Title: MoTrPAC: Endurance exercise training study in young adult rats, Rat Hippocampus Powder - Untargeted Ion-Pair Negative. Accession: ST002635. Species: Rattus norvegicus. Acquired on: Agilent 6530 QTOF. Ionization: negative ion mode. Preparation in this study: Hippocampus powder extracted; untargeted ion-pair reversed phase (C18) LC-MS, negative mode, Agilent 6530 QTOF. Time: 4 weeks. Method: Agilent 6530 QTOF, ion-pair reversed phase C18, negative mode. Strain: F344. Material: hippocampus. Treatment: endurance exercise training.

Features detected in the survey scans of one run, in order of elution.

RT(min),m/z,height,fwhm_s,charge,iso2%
5.69,647.137,2.6e3,12,1,-
5.69,422.928,2.0e3,15,-,-
5.70,129.019,4.0e3,8,-,-
5.70,738.202,3.2e3,7,1,-
5.70,815.038,1.4e3,8,-,-
5.72,645.121,2.5e3,10,-,-
5.72,699.040,1.3e3,10,1,-
5.74,516.008,2.2e3,8,-,-
5.74,1109.304,1.4e3,6,1,-
5.75,690.023,1.6e3,9,1,-
5.75,462.033,1.5e3,10,-,-
5.75,471.105,1.1e3,11,-,-
5.75,371.022,1.0e3,14,-,-
5.77,1094.011,4.5e3,3,-,-
5.77,805.986,3.7e3,6,-,-
5.77,1062.007,2.2e3,3,-,-
5.77,1112.020,2.1e3,7,-,-
5.77,1153.979,1.4e3,4,-,-
5.80,196.029,1.4e3,9,-,-
5.84,385.062,1.5e3,9,-,-
5.85,209.031,4.4e3,8,-,-
5.85,367.051,1.6e3,8,1,-
5.85,401.057,1.1e3,7,-,-
5.87,147.030,3.4e3,7,-,-
5.87,484.132,2.8e3,4,-,-
5.87,535.027,2.6e3,5,-,-
5.87,522.108,2.6e3,4,-,-
5.87,948.293,2.1e3,3,-,-
5.87,57.036,1.6e3,9,-,-
5.87,505.134,1.3e3,4,-,-
5.89,87.010,3.5e3,7,-,-
5.89,429.058,3.3e3,5,-,-
5.89,102.976,3.3e3,5,-,-
5.89,421.076,2.0e3,4,-,-
5.89,59.015,1.8e3,22,-,-
5.89,1135.335,1.7e3,7,1,32
5.90,1040.037,1.8e3,8,-,-
5.90,119.036,1.3e3,5,-,-
5.92,504.053,4.1e3,5,-,-
5.92,298.024,2.4e3,5,-,-
